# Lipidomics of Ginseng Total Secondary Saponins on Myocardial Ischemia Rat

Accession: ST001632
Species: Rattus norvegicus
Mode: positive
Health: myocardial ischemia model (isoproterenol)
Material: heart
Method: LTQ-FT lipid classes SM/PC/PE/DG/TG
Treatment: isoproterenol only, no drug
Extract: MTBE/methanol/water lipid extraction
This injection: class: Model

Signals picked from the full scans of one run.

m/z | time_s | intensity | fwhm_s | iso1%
813.758 | 847 | 1.7e4 | 4 | -
632.634 | 847 | 5.0e4 | 5 | -
813.797 | 847 | 1.4e4 | 5 | -
928.665 | 858 | 5.8e3 | 8 | -
664.659 | 858 | 4.9e4 | 7 | 49
686.641 | 858 | 1.1e4 | 8 | -
768.553 | 858 | 9.9e3 | 32 | -
429.240 | 858 | 7.0e3 | 9 | -
680.515 | 859 | 4.5e4 | 19 | -
792.553 | 859 | 8.4e3 | 12 | -
811.631 | 859 | 4.4e3 | 7 | -
787.603 | 860 | 7.6e3 | 9 | -
794.601 | 861 | 9.1e3 | 18 | -
968.770 | 862 | 1.3e4 | 9 | 73
816.584 | 863 | 7.9e3 | 15 | -
533.527 | 864 | 1.4e4 | 5 | -
783.571 | 864 | 8.6e3 | 9 | -
764.674 | 868 | 8.8e3 | 4 | -
590.237 | 869 | 1.0e4 | 16 | -
964.900 | 871 | 1.4e4 | 9 | -
918.754 | 871 | 8.0e3 | 13 | -
678.675 | 872 | 1.0e4 | 6 | -
894.754 | 874 | 4.2e4 | 7 | 61
915.683 | 874 | 1.7e4 | 7 | -
944.769 | 874 | 2.8e4 | 11 | 58
868.739 | 874 | 2.0e4 | 5 | -
965.904 | 874 | 1.2e4 | 8 | -
965.699 | 874 | 1.2e4 | 10 | -
905.679 | 874 | 1.1e4 | 17 | -
793.557 | 874 | 6.2e3 | 9 | -
816.585 | 881 | 7.1e3 | 6 | -
697.541 | 881 | 7.0e3 | 5 | -
970.786 | 882 | 1.4e4 | 12 | 82
681.518 | 882 | 1.0e4 | 19 | -
590.237 | 883 | 9.1e3 | 6 | -
880.717 | 884 | 1.1e6 | 7 | 64
885.673 | 884 | 7.7e4 | 7 | 68
863.691 | 884 | 6.3e4 | 7 | 75
931.728 | 884 | 3.1e4 | 7 | 73
815.581 | 884 | 3.1e4 | 7 | -
440.358 | 884 | 2.6e4 | 5 | 69
696.537 | 884 | 2.6e4 | 8 | -
717.467 | 884 | 1.5e4 | 35 | -
901.646 | 885 | 1.4e5 | 7 | 54
679.511 | 885 | 1.1e5 | 18 | -
908.748 | 885 | 3.6e4 | 6 | 46
881.765 | 885 | 8.2e3 | 6 | -
794.601 | 885 | 8.0e3 | 8 | -
810.625 | 887 | 1.3e4 | 10 | -
941.699 | 888 | 1.8e4 | 7 | -
894.754 | 889 | 4.3e4 | 7 | 59
920.770 | 891 | 1.3e5 | 9 | 64
783.572 | 891 | 2.0e4 | 6 | -
787.603 | 891 | 1.8e4 | 15 | -
760.585 | 891 | 1.1e4 | 6 | -
792.706 | 892 | 2.5e4 | 7 | -
948.790 | 892 | 1.7e4 | 9 | -
818.722 | 893 | 3.8e4 | 9 | 67
942.700 | 893 | 1.2e4 | 7 | -
896.769 | 896 | 5.8e5 | 7 | 63
870.754 | 896 | 2.3e5 | 9 | 63
844.738 | 896 | 1.2e5 | 8 | 46
946.785 | 896 | 8.2e4 | 10 | 55
917.699 | 896 | 6.0e4 | 6 | 55
901.725 | 896 | 2.4e4 | 7 | -
758.567 | 896 | 1.7e4 | 10 | -
897.734 | 897 | 1.2e4 | 5 | -
891.682 | 899 | 2.5e4 | 7 | -
972.801 | 901 | 2.5e4 | 15 | -
810.600 | 902 | 5.7e4 | 22 | 53
809.621 | 902 | 3.3e4 | 7 | -
786.600 | 902 | 3.0e4 | 27 | -
782.568 | 902 | 2.8e4 | 22 | 46
950.806 | 905 | 1.4e4 | 6 | -
948.801 | 906 | 5.1e4 | 9 | -
758.568 | 906 | 1.6e4 | 10 | -
858.754 | 908 | 2.5e4 | 6 | 54
880.718 | 909 | 8.7e3 | 8 | -
599.503 | 909 | 6.4e3 | 5 | -
922.785 | 912 | 1.6e5 | 15 | 68
943.714 | 912 | 3.7e4 | 12 | -
917.699 | 912 | 2.9e4 | 11 | -
759.570 | 912 | 1.5e4 | 4 | -
902.728 | 912 | 1.3e4 | 7 | -
944.717 | 916 | 2.0e4 | 12 | -
927.661 | 916 | 8.8e3 | 7 | -
948.800 | 919 | 7.1e4 | 8 | 62
969.731 | 919 | 1.6e4 | 5 | -
867.684 | 920 | 2.0e4 | 11 | -
820.738 | 921 | 9.0e4 | 7 | 69
846.754 | 922 | 2.4e5 | 10 | 58
893.698 | 922 | 7.4e4 | 12 | 73
877.725 | 922 | 5.2e4 | 11 | 61
974.818 | 922 | 1.8e4 | 17 | -
872.769 | 923 | 7.4e5 | 9 | 57
899.750 | 923 | 1.6e4 | 8 | -
900.791 | 924 | 1.4e5 | 10 | -
794.723 | 924 | 2.0e4 | 8 | -
851.708 | 924 | 1.6e4 | 10 | -
898.785 | 926 | 7.2e5 | 10 | 62
919.715 | 927 | 8.5e4 | 10 | 64
903.740 | 927 | 4.5e4 | 10 | 69
901.794 | 927 | 2.5e4 | 7 | -
906.792 | 929 | 1.0e4 | 6 | -
821.742 | 932 | 1.0e4 | 5 | -
811.604 | 933 | 1.1e4 | 15 | -
950.817 | 935 | 5.7e4 | 10 | 65
971.746 | 935 | 2.1e4 | 7 | 55
955.772 | 936 | 1.2e4 | 6 | -
860.769 | 938 | 3.4e4 | 8 | 63
812.654 | 938 | 1.2e4 | 18 | -
786.600 | 938 | 9.4e3 | 19 | -
792.552 | 938 | 5.7e3 | 5 | -
977.835 | 939 | 9.9e3 | 15 | -
907.714 | 939 | 8.8e3 | 4 | -
886.785 | 940 | 2.6e4 | 10 | 64
929.756 | 940 | 2.3e4 | 7 | 55
834.754 | 940 | 1.6e4 | 10 | 53
924.801 | 941 | 1.3e5 | 9 | 63
945.730 | 941 | 3.7e4 | 9 | 55
782.568 | 943 | 1.4e4 | 10 | -
702.496 | 944 | 1.2e4 | 8 | -
976.832 | 950 | 1.4e4 | 19 | -
853.725 | 953 | 4.1e4 | 12 | 48
696.537 | 953 | 3.2e4 | 10 | -
796.738 | 953 | 2.1e4 | 8 | -
794.602 | 953 | 1.8e4 | 5 | -
905.678 | 953 | 1.6e4 | 12 | -
848.769 | 954 | 5.3e5 | 10 | 59
876.792 | 954 | 1.7e5 | 10 | -
822.754 | 954 | 7.8e4 | 11 | -
879.741 | 954 | 6.0e4 | 12 | 63
896.718 | 954 | 5.8e4 | 14 | -
869.699 | 954 | 4.6e4 | 14 | 81
906.684 | 954 | 1.5e4 | 7 | -
874.724 | 955 | 1.5e4 | 8 | -
874.785 | 957 | 9.8e5 | 10 | 62
900.800 | 957 | 8.2e5 | 9 | 61
895.714 | 957 | 9.7e4 | 14 | -
823.757 | 957 | 5.2e4 | 8 | -
437.392 | 957 | 2.9e4 | 6 | 48
897.721 | 957 | 2.1e4 | 7 | -
450.400 | 957 | 1.7e4 | 5 | -
927.661 | 957 | 1.6e4 | 11 | -
877.795 | 959 | 3.2e4 | 9 | -
848.735 | 959 | 1.3e4 | 10 | -
921.730 | 960 | 7.7e4 | 12 | 68
905.757 | 960 | 4.9e4 | 11 | 76
793.599 | 960 | 4.6e4 | 15 | -
900.761 | 960 | 2.6e4 | 8 | 78
810.625 | 960 | 2.0e4 | 12 | -
927.820 | 965 | 4.2e4 | 27 | -
948.749 | 965 | 1.1e4 | 5 | -
952.832 | 967 | 3.9e4 | 10 | 68
978.847 | 968 | 1.1e4 | 6 | -
697.540 | 969 | 8.2e3 | 8 | -
810.753 | 970 | 1.0e4 | 7 | -
862.785 | 971 | 2.9e4 | 10 | 65
810.599 | 972 | 1.2e4 | 24 | -
889.804 | 973 | 1.6e4 | 10 | -
909.730 | 973 | 1.1e4 | 8 | -
837.773 | 973 | 8.0e3 | 10 | -
681.518 | 975 | 5.5e3 | 17 | -
888.801 | 976 | 2.7e4 | 10 | -
836.769 | 976 | 1.5e4 | 9 | -
914.816 | 976 | 7.1e3 | 10 | -
926.817 | 976 | 6.6e4 | 29 | -
947.745 | 976 | 1.7e4 | 15 | -
928.821 | 976 | 1.2e4 | 16 | -
931.771 | 976 | 9.6e3 | 11 | -
812.654 | 987 | 1.2e4 | 10 | -
872.718 | 990 | 2.4e4 | 12 | -
824.770 | 992 | 8.6e4 | 10 | 69
876.801 | 993 | 6.1e5 | 10 | 64
850.785 | 993 | 3.6e5 | 9 | 60
897.730 | 993 | 7.4e4 | 14 | -
898.734 | 993 | 7.0e4 | 11 | -
881.756 | 993 | 6.1e4 | 12 | 56
928.832 | 993 | 5.9e4 | 9 | 60
907.773 | 993 | 3.8e4 | 9 | 66
855.741 | 993 | 3.6e4 | 10 | 56
905.679 | 993 | 1.5e4 | 19 | -
902.816 | 994 | 4.5e5 | 10 | 65
679.511 | 994 | 1.6e5 | 11 | 32
792.595 | 994 | 1.1e5 | 17 | 42
814.577 | 994 | 6.7e4 | 18 | 53
923.746 | 994 | 5.8e4 | 13 | 64
871.715 | 994 | 4.4e4 | 13 | -
696.537 | 994 | 2.8e4 | 17 | -
809.622 | 995 | 4.8e4 | 13 | 43
438.400 | 995 | 1.7e4 | 4 | 63
876.731 | 996 | 7.9e3 | 5 | -
702.496 | 999 | 2.0e4 | 12 | -
928.664 | 999 | 7.6e3 | 9 | -
954.849 | 1004 | 1.6e4 | 12 | 68
920.311 | 1004 | 7.3e3 | 9 | -
860.806 | 1006 | 1.6e4 | 8 | -
900.801 | 1006 | 4.5e3 | 10 | -
890.816 | 1011 | 2.3e4 | 11 | 64
864.801 | 1012 | 1.5e4 | 11 | 87
838.785 | 1012 | 8.9e3 | 13 | -
916.832 | 1013 | 1.2e4 | 9 | 56
912.837 | 1015 | 9.7e3 | 9 | 85
403.232 | 1015 | 8.8e3 | 28 | -
697.541 | 1015 | 8.1e3 | 12 | -
816.583 | 1015 | 7.8e3 | 8 | -
927.661 | 1018 | 1.2e4 | 13 | -
812.654 | 1018 | 1.1e4 | 19 | 55
425.214 | 1023 | 8.2e3 | 15 | -
441.189 | 1025 | 6.8e3 | 9 | -
786.599 | 1025 | 4.5e3 | 6 | -
909.788 | 1029 | 1.6e4 | 10 | -
930.848 | 1030 | 3.7e4 | 10 | 78
696.537 | 1030 | 1.9e4 | 27 | -
957.868 | 1030 | 1.6e4 | 8 | -
717.467 | 1030 | 1.6e4 | 10 | -
956.864 | 1030 | 1.3e4 | 8 | -
951.777 | 1030 | 1.1e4 | 6 | -
878.816 | 1031 | 1.8e5 | 10 | 58
926.764 | 1031 | 2.3e4 | 10 | -
883.772 | 1031 | 2.1e4 | 10 | -
681.518 | 1031 | 1.0e4 | 21 | -
904.832 | 1032 | 1.6e5 | 11 | 63
852.801 | 1032 | 9.4e4 | 9 | 53
899.745 | 1032 | 3.9e4 | 11 | 48
910.791 | 1032 | 1.4e4 | 9 | -
830.552 | 1032 | 8.2e3 | 8 | -
880.823 | 1034 | 3.2e4 | 11 | -
857.756 | 1034 | 1.0e4 | 10 | -
982.879 | 1034 | 9.7e3 | 9 | -
925.762 | 1035 | 3.2e4 | 11 | -
873.730 | 1035 | 1.5e4 | 11 | 56
884.776 | 1035 | 9.8e3 | 12 | -
794.602 | 1035 | 7.3e3 | 25 | -
816.585 | 1042 | 5.0e3 | 12 | -
810.600 | 1045 | 5.7e3 | 5 | -
862.822 | 1046 | 1.1e4 | 10 | 64
836.805 | 1046 | 8.3e3 | 8 | -
403.233 | 1046 | 8.2e3 | 15 | -
441.188 | 1046 | 7.8e3 | 6 | -
813.658 | 1047 | 6.4e3 | 24 | -
892.832 | 1050 | 7.9e3 | 11 | -
429.240 | 1055 | 9.7e3 | 17 | -
590.237 | 1055 | 9.7e3 | 28 | -
812.654 | 1056 | 7.8e3 | 46 | -
566.427 | 1056 | 5.0e3 | 12 | -
403.232 | 1071 | 7.3e3 | 15 | -
984.895 | 1072 | 1.1e4 | 12 | 88
830.551 | 1072 | 6.5e3 | 26 | -
932.863 | 1073 | 2.2e4 | 13 | 63
906.848 | 1073 | 3.2e4 | 13 | -
958.879 | 1073 | 1.8e4 | 10 | 62
810.599 | 1073 | 5.8e3 | 27 | -
880.832 | 1076 | 3.3e4 | 12 | 63
927.777 | 1076 | 8.0e3 | 11 | 72
681.518 | 1076 | 6.7e3 | 46 | -
911.804 | 1076 | 5.8e3 | 7 | -
701.493 | 1077 | 5.3e4 | 82 | 38
907.851 | 1077 | 2.5e4 | 13 | -
718.470 | 1081 | 6.7e3 | 8 | -
717.466 | 1096 | 1.2e4 | 30 | -
697.541 | 1096 | 5.3e3 | 30 | -
894.847 | 1097 | 6.6e3 | 8 | -
927.661 | 1104 | 5.8e3 | 6 | -
803.542 | 1112 | 6.1e3 | 8 | -
413.266 | 1113 | 4.8e3 | 25 | -
816.584 | 1117 | 4.7e3 | 6 | -
425.214 | 1118 | 8.5e3 | 13 | -
960.895 | 1119 | 1.0e4 | 14 | -
429.240 | 1119 | 9.5e3 | 34 | -
810.599 | 1119 | 4.6e3 | 21 | -
935.883 | 1120 | 8.7e3 | 9 | -
403.233 | 1120 | 7.0e3 | 11 | -
986.911 | 1121 | 9.9e3 | 12 | 75
961.899 | 1121 | 8.1e3 | 11 | -
810.625 | 1121 | 6.8e3 | 23 | -
934.879 | 1123 | 1.2e4 | 11 | -
908.864 | 1123 | 9.3e3 | 13 | -
813.657 | 1123 | 4.7e3 | 13 | -
703.499 | 1126 | 4.6e3 | 39 | -
905.680 | 1135 | 5.0e3 | 33 | -
566.427 | 1138 | 4.6e3 | 32 | -
803.543 | 1158 | 5.0e3 | 27 | -
590.237 | 1167 | 8.8e3 | 9 | -
425.214 | 1171 | 9.9e3 | 12 | -
988.927 | 1171 | 4.8e3 | 12 | -
413.266 | 1195 | 5.3e3 | 27 | -
681.518 | 1219 | 5.7e3 | 9 | -
403.233 | 1239 | 4.5e3 | 10 | -
588.409 | 1240 | 4.5e3 | 36 | -
429.240 | 1252 | 9.3e3 | 29 | -
425.215 | 1252 | 8.3e3 | 19 | -
413.266 | 1254 | 4.9e3 | 27 | -
803.542 | 1254 | 4.7e3 | 42 | -
794.601 | 1284 | 5.6e3 | 21 | -
413.266 | 1311 | 5.2e3 | 40 | -
681.518 | 1317 | 4.6e3 | 15 | -
803.542 | 1332 | 6.0e3 | 7 | -
425.215 | 1359 | 9.3e3 | 12 | -
794.601 | 1385 | 4.7e3 | 16 | -
425.215 | 1398 | 9.1e3 | 14 | -
718.470 | 1398 | 4.5e3 | 20 | -
